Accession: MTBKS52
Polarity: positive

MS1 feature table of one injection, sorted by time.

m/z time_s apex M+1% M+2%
676.079 230 2.0e1 - -
177.059 230 2.3e1 - -
609.601 230 1.7e1 - -
393.211 231 3.0e1 - -
431.269 231 4.1e1 - -
263.137 231 2.0e1 - -
1215.227 232 7.9e1 - -
130.965 232 3.4e1 - -
473.256 232 2.2e1 - -
619.105 232 4.1e1 - -
1795.332 232 3.3e1 - -
461.103 232 3.0e1 - -
988.315 232 2.8e1 - -
407.176 232 2.7e1 - -
318.032 232 2.3e1 30 -
924.626 232 1.7e1 - -
635.074 233 7.3e1 - -
608.606 233 5.6e1 67 -
1185.270 233 4.3e1 - -
1794.364 233 2.8e1 - -
596.145 233 2.0e1 - -
189.129 233 1.8e1 - -
600.117 233 3.6e1 - -
1167.282 234 6.7e1 - -
1198.211 234 6.0e1 105 -
614.144 234 6.0e1 - -
600.108 234 5.1e1 - -
1779.354 234 2.6e1 - -
1764.394 234 1.9e1 - -
1183.229 234 6.7e1 - -
599.601 234 1.8e1 - -
1151.286 235 7.1e1 - -
618.067 235 3.6e1 - -
593.122 235 2.0e1 - -
463.186 235 3.6e1 - -
177.055 235 2.1e1 - -
209.154 236 7.5e1 - -
1229.228 236 4.6e1 - -
385.129 236 6.2e1 - -
524.161 236 3.8e1 - -
141.959 236 3.0e1 - -
754.067 236 2.1e1 - -
1259.260 236 2.0e1 - -
1243.304 237 8.0e1 - -
1245.273 237 4.7e1 - -
448.097 237 3.1e1 - -
1887.382 237 1.8e1 - -
627.156 237 6.9e1 - -
447.090 237 5.4e1 - -
615.628 237 4.9e1 - -
545.032 237 3.7e1 - -
625.153 237 3.6e1 - -
645.152 237 2.2e1 - -
773.214 237 1.8e1 - -
787.204 238 5.8e1 54 -
640.769 239 3.5e1 - -
461.257 239 2.6e1 - -
640.276 239 6.8e1 - -
325.137 239 4.1e1 - -
635.288 241 2.7e1 - -
209.155 242 6.9e1 - -
409.183 242 3.7e1 - -
617.148 242 3.2e1 - -
411.197 242 4.4e1 - -
128.955 242 3.1e1 - -
186.960 242 1.9e1 - -
128.952 243 3.4e1 - -
155.072 243 3.0e1 - -
373.092 243 2.9e1 - -
127.077 243 5.1e1 - -
660.806 243 5.0e1 - -
580.152 243 1.8e1 - -
272.114 244 5.3e1 - -
416.231 244 2.4e1 - -
1129.300 245 7.8e1 52 -
1183.221 245 7.5e1 - -
618.067 245 6.6e1 - -
445.108 245 2.5e1 - -
434.115 245 1.8e1 - -
548.152 246 5.5e1 - -
433.117 246 5.1e1 - -
619.075 246 4.6e1 - -
475.271 246 2.2e1 - -
311.126 246 1.8e1 - -
788.239 247 6.8e1 - -
401.159 247 1.7e1 - -
592.246 248 4.1e1 - -
141.963 248 3.2e1 - -
621.220 248 1.8e1 - -
313.092 248 2.3e1 - -
447.092 249 5.0e1 - -
481.104 249 3.8e1 - -
597.182 249 2.3e1 - -
642.268 250 4.0e1 - -
883.410 250 2.7e1 78 -
691.652 250 2.6e1 - -
1066.169 250 2.4e1 - -
461.260 250 1.9e1 - -
603.115 250 4.6e1 - -
653.198 250 2.5e1 - -
141.054 250 2.1e1 - -
445.109 251 4.7e1 - -
1185.248 251 4.2e1 - -
592.107 251 6.7e1 72 -
445.119 251 4.5e1 - -
1748.368 251 4.2e1 - -
591.598 251 3.0e1 - -
659.082 251 2.6e1 - -
584.120 251 2.3e1 - -
593.603 251 1.9e1 - -
566.672 252 8.1e1 - -
664.066 252 6.6e1 49 -
593.135 252 4.1e1 - -
330.551 252 2.3e1 - -
708.067 252 1.8e1 - -
970.202 253 2.2e1 - -
375.127 253 4.8e1 - -
409.208 253 1.9e1 - -
330.240 254 2.7e1 - -
113.963 255 4.3e1 - -
758.211 255 4.1e1 - -
129.130 255 2.0e1 - -
186.960 255 2.0e1 - -
612.172 257 3.5e1 - -
168.066 257 3.0e1 - -
563.201 257 2.2e1 - -
236.600 257 1.9e1 - -
653.065 258 2.0e1 - -
1189.325 258 7.8e1 - -
1783.487 258 7.4e1 - -
449.101 258 3.7e1 - -
435.230 258 3.2e1 - -
1227.289 258 2.7e1 - -
636.245 259 6.7e1 - -
1836.416 259 5.9e1 - -
1839.410 259 4.0e1 - -
738.082 259 2.5e1 - -
529.049 259 3.7e1 - -
1214.319 259 2.5e1 - -
325.045 259 2.1e1 - -
633.122 260 5.5e1 - -
594.158 261 3.2e1 - -
141.962 261 2.7e1 - -
151.038 261 1.9e1 - -
578.170 261 1.8e1 - -
593.147 261 6.5e1 - -
113.967 261 4.0e1 - -
209.082 261 2.0e1 - -
186.960 262 3.0e1 - -
815.225 262 4.9e1 - -
608.953 262 2.6e1 125 -
612.160 263 3.4e1 - -
537.248 263 1.7e1 - -
197.082 264 5.8e1 - -
355.105 264 2.4e1 - -
180.077 264 2.1e1 - -
105.036 265 4.5e1 - -
1544.400 265 5.3e1 - -
143.106 265 2.1e1 - -
636.615 265 1.7e1 - -
841.122 266 4.7e1 - -
373.244 266 3.5e1 - -
772.211 266 3.1e1 - -
1573.415 266 6.8e1 - -
1574.398 266 6.5e1 - -
1464.279 266 5.9e1 - -
785.199 266 4.7e1 - -
841.137 266 4.6e1 - -
1304.276 267 5.6e1 72 -
802.189 267 5.1e1 - -
559.054 267 1.9e1 - -
843.140 267 1.9e1 - -
302.210 267 1.7e1 - -
623.126 267 5.0e1 - -
835.196 267 2.0e1 - -
768.078 267 1.9e1 - -
804.102 268 4.1e1 83 -
796.405 268 2.3e1 - -
209.083 269 3.6e1 - -
738.084 269 2.2e1 - -
736.743 269 5.1e1 176 -
249.114 269 3.9e1 - -
580.189 270 3.7e1 - -
594.146 271 2.7e1 - -
771.215 271 6.2e1 - -
374.229 271 5.8e1 - -
209.087 271 1.8e1 - -
705.132 272 4.3e1 - -
777.093 273 4.7e1 - -
201.126 273 2.5e1 - -
211.098 273 1.7e1 - -
701.137 274 2.8e1 - -
668.137 274 2.3e1 - -
711.177 274 4.9e1 - -
772.028 274 1.7e1 - -
415.103 275 3.8e1 - -
497.214 275 3.4e1 - -
609.185 276 8.1e1 - -
111.020 276 4.1e1 - -
462.265 277 3.6e1 - -
536.221 277 2.7e1 - -
759.201 277 2.1e1 - -
565.159 278 2.8e1 - -
356.226 278 4.2e1 - -
370.240 278 4.2e1 - -
363.136 278 3.8e1 - -
756.330 278 3.2e1 - -
128.954 279 3.6e1 - -
482.230 279 2.2e1 - -
647.311 279 1.8e1 - -
233.082 279 5.8e1 - -
481.227 279 3.3e1 - -
193.086 280 3.9e1 - -
670.180 281 7.3e1 - -
339.072 281 7.1e1 - -
359.142 281 5.1e1 - -
141.964 281 3.8e1 - -
566.265 281 3.3e1 - -
578.160 281 3.4e1 - -
707.215 282 2.7e1 - -
621.207 282 5.8e1 - -
667.188 282 3.4e1 - -
545.202 283 6.5e1 - -
313.143 283 4.6e1 - -
287.126 283 2.9e1 - -
851.252 283 2.8e1 - -
148.050 283 4.8e1 - -
540.249 283 3.1e1 - -
589.191 284 5.1e1 - -
445.108 284 2.2e1 - -
754.262 284 3.5e1 - -
557.167 285 6.3e1 - -
735.889 285 2.0e1 97 -
832.243 286 3.0e1 - -
448.107 286 2.4e1 - -
344.256 286 5.7e1 - -
331.085 286 3.0e1 - -
186.961 286 2.2e1 - -
964.275 286 1.8e1 - -
339.086 287 6.6e1 - -
802.242 287 5.6e1 - -
113.965 287 5.1e1 - -
626.300 287 3.7e1 - -
578.154 288 4.0e1 - -
325.111 288 1.9e1 - -
355.120 288 1.8e1 - -
112.016 288 1.8e1 - -
593.215 289 2.3e1 - -
758.021 291 3.9e1 123 -
933.272 291 2.2e1 - -
854.134 291 7.5e1 - -
624.283 291 5.0e1 - -
1654.343 291 4.9e1 - -
815.212 291 4.0e1 - -
678.086 291 3.7e1 - -
857.161 292 4.1e1 - -
209.155 292 3.4e1 - -
812.676 292 3.1e1 - -
1293.351 293 6.8e1 - -
763.187 293 5.8e1 - -
1104.191 293 3.2e1 - -
1595.358 293 7.4e1 69 -
773.586 293 7.3e1 - -
333.085 293 5.7e1 - -
826.147 293 4.4e1 - -
1563.392 293 4.4e1 - -
1543.442 293 4.2e1 - -
1593.415 293 3.3e1 - -
195.068 293 2.8e1 - -
783.171 293 2.8e1 - -
431.188 293 2.4e1 - -
770.205 294 7.8e1 - -
772.612 294 6.0e1 - -
771.870 294 5.7e1 - -
785.195 294 4.4e1 53 -
797.658 294 4.2e1 123 -
211.136 294 3.6e1 - -
413.063 294 3.7e1 36 -
479.111 295 3.4e1 - -
787.218 295 3.4e1 - -
341.132 295 2.5e1 - -
626.177 295 2.0e1 - -
625.176 296 6.5e1 35 -
709.117 296 2.9e1 - -
547.120 296 2.6e1 - -
626.301 296 2.4e1 - -
851.259 296 5.1e1 - -
130.968 296 5.1e1 - -
596.281 296 4.5e1 - -
641.180 296 2.9e1 55 -
607.176 296 2.7e1 - -
273.167 296 2.1e1 - -
463.126 297 6.6e1 - -
819.232 297 2.3e1 - -
158.002 297 1.7e1 - -
465.131 297 1.9e1 - -
225.076 298 4.9e1 - -
596.168 298 4.2e1 - -
789.160 298 2.8e1 - -
717.205 298 6.8e1 - -
579.171 299 6.6e1 - -
495.131 299 5.9e1 - -
401.151 299 5.0e1 - -
141.961 299 4.5e1 - -
685.185 299 2.0e1 - -
787.208 299 1.9e1 - -
673.208 300 2.2e1 - -
111.986 300 1.7e1 - -
976.292 300 2.8e1 - -
177.054 300 2.6e1 - -
325.111 300 2.3e1 - -
700.196 301 5.0e1 - -
831.239 301 2.5e1 - -
534.205 302 3.7e1 - -
510.230 302 5.1e1 - -
189.092 302 4.7e1 - -
207.100 302 3.6e1 - -
739.127 302 1.9e1 - -
638.184 303 5.5e1 - -
493.130 303 5.0e1 - -
738.108 303 4.2e1 - -
561.164 303 3.9e1 - -
1330.301 303 3.5e1 94 -
701.179 304 4.2e1 - -
237.113 304 2.5e1 - -
656.197 304 6.3e1 - -
331.082 304 6.2e1 26 -
545.194 304 3.9e1 - -
596.284 305 2.8e1 - -
589.199 305 7.5e1 - -
531.109 307 3.2e1 - -
603.213 307 2.9e1 - -
307.099 307 2.2e1 - -
113.965 307 5.2e1 - -
479.128 307 1.9e1 - -
127.042 308 1.7e1 - -
358.267 308 3.6e1 - -
596.178 308 3.3e1 - -
552.259 309 6.4e1 - -
186.958 310 4.0e1 - -
128.953 311 4.8e1 - -
588.324 311 4.1e1 - -
793.189 311 3.7e1 - -
823.209 311 2.4e1 - -
655.185 312 5.6e1 - -
477.283 313 6.4e1 - -
607.164 313 4.6e1 - -
535.285 313 2.9e1 - -
520.202 313 2.7e1 - -
742.220 313 2.2e1 - -
433.252 313 2.0e1 - -
433.117 314 4.6e1 - -
341.139 314 2.1e1 - -
209.156 314 6.7e1 - -
357.135 314 5.0e1 - -
191.144 314 3.3e1 - -
778.271 315 3.8e1 - -
449.115 315 2.8e1 - -
762.273 315 2.6e1 - -
401.160 315 5.1e1 - -
743.238 315 3.7e1 - -
105.033 316 4.1e1 - -
186.961 316 2.7e1 - -
263.972 316 3.5e1 - -
123.045 316 3.0e1 - -
893.188 316 2.2e1 - -
111.983 316 1.7e1 - -
112.017 317 1.7e1 - -
128.954 318 4.1e1 - -
163.039 318 1.9e1 - -
1351.336 318 6.4e1 90 -
830.179 318 6.4e1 51 -
588.077 319 7.9e1 - -
590.073 319 3.6e1 - -
1036.171 319 1.7e1 - -
757.196 319 7.2e1 55 -
1530.319 319 6.8e1 - -
592.048 319 6.2e1 - -
1017.251 319 3.7e1 - -
1477.389 319 3.4e1 - -
523.254 319 3.4e1 - -
593.063 319 2.7e1 - -
636.041 319 2.5e1 - -
1007.238 320 7.2e1 72 -
525.125 320 5.1e1 45 -
633.084 320 3.4e1 - -
999.231 320 2.6e1 - -
509.137 320 2.6e1 - -
565.173 320 4.6e1 - -
846.219 321 5.5e1 - -
507.113 321 7.7e1 - -
402.247 321 3.6e1 - -
948.449 321 2.0e1 - -
508.124 322 3.5e1 - -
993.276 322 3.4e1 - -
137.094 322 2.9e1 - -
764.396 322 2.3e1 - -
394.187 322 3.6e1 - -
195.140 323 5.3e1 - -
112.016 323 1.9e1 - -
